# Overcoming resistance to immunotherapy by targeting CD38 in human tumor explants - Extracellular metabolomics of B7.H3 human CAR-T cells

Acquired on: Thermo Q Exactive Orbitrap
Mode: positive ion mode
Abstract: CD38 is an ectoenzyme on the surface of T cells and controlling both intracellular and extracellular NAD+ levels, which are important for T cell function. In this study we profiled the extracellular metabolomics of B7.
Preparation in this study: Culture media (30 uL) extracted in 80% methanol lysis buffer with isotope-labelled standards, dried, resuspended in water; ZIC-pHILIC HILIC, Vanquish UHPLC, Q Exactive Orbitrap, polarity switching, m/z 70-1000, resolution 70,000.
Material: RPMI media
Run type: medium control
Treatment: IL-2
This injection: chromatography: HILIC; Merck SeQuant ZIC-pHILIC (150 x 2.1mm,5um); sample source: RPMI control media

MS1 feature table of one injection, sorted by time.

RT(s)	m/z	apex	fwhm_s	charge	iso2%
310	261.108	3.8e5	18	-	-
310	256.101	3.6e5	32	-	-
310	112.084	2.3e5	13	-	-
312	155.034	2.6e6	22	1	-
312	258.134	2.4e6	25	1	-
312	230.139	1.8e6	31	-	-
312	185.092	1.7e6	15	-	-
312	137.040	1.5e6	10	-	-
312	144.066	1.5e6	25	-	-
312	128.071	1.3e6	45	-	-
312	248.149	9.7e5	31	-	-
312	123.081	6.8e5	14	-	-
312	189.124	6.7e5	40	-	-
312	147.085	5.6e5	30	-	-
312	160.061	5.4e5	38	-	-
312	172.080	4.7e5	43	-	-
312	102.055	4.3e5	21	-	-
312	202.180	4.1e5	30	-	-
312	186.160	3.5e5	24	-	-
312	142.086	3.4e5	18	-	-
312	283.140	3.2e5	16	-	-
312	152.071	2.6e5	22	-	-
312	375.122	2.5e5	15	-	-
313	137.051	2.4e6	15	-	-
313	137.003	7.1e5	15	-	-
313	132.066	5.7e5	14	-	-
313	195.077	3.4e5	15	-	-
313	218.102	3.2e5	27	-	-
313	269.100	2.7e5	17	-	-
313	290.269	2.7e5	9	-	-
313	310.148	2.5e5	5	-	-
313	151.087	2.3e5	16	-	-
314	291.119	8.0e5	16	-	-
314	111.055	6.6e5	31	-	-
314	242.114	6.3e5	20	-	-
314	172.097	5.3e5	25	-	-
314	176.092	3.8e5	18	-	-
314	193.134	3.8e5	18	-	-
314	455.188	3.0e5	10	-	-
314	193.002	2.4e5	10	-	-
315	228.098	2.7e6	14	-	-
315	295.066	1.9e6	13	1	-
315	175.002	1.9e6	17	-	-
315	509.218	1.5e6	56	-	-
315	273.084	1.2e6	10	-	-
315	364.136	1.2e6	10	1	-
315	314.088	1.0e6	10	-	-
315	394.188	9.8e5	14	-	-
315	240.109	8.4e5	12	-	-
315	146.980	6.2e5	27	-	-
315	313.092	5.4e5	8	-	-
315	210.114	4.7e5	9	-	-
315	210.088	2.9e5	27	-	-
315	127.087	2.8e5	20	-	-
315	248.094	2.7e5	6	-	-
316	228.196	1.2e6	36	-	-
316	119.035	1.1e6	13	-	-
316	194.085	8.8e5	29	-	-
316	149.064	6.7e5	23	-	-
316	200.055	6.6e5	16	-	-
316	308.117	6.2e5	28	-	-
316	168.139	4.8e5	27	-	-
316	282.118	4.1e5	16	-	-
316	183.069	4.0e5	14	-	-
316	212.128	3.3e5	21	-	-
316	113.048	2.8e5	13	-	-
316	173.137	2.7e5	22	-	-
316	174.076	2.6e5	16	-	-
316	264.108	2.6e5	21	-	-
316	313.176	2.5e5	33	-	-
317	142.050	1.7e6	15	1	-
317	262.165	9.7e5	21	-	-
317	124.040	6.5e5	20	-	-
317	178.073	6.0e5	15	-	-
317	110.035	5.0e5	13	-	-
317	207.018	3.7e5	24	-	-
317	203.103	2.6e5	22	-	-
319	130.159	2.7e6	31	-	-
319	137.042	2.0e6	9	-	-
319	148.097	9.9e5	18	-	-
319	126.066	7.9e5	47	-	-
319	155.082	5.9e5	14	-	-
319	137.063	4.4e5	10	-	-
319	128.954	4.2e5	23	-	-
319	123.041	4.0e5	30	-	-
319	178.123	4.0e5	22	-	-
319	137.027	3.5e5	9	-	-
319	226.180	2.6e5	22	-	-
320	269.144	2.2e6	14	-	-
321	132.096	2.7e6	7	-	-
321	310.114	9.2e5	15	-	-
321	291.640	3.1e5	18	-	-
322	275.158	4.2e5	14	-	-
322	269.137	3.1e5	18	-	-
322	171.149	3.0e5	31	-	-
322	217.155	2.9e5	20	-	-
323	132.061	1.5e6	6	-	-
323	132.085	8.7e5	6	-	-
323	258.109	4.7e5	16	-	-
323	86.075	3.9e5	5	-	-
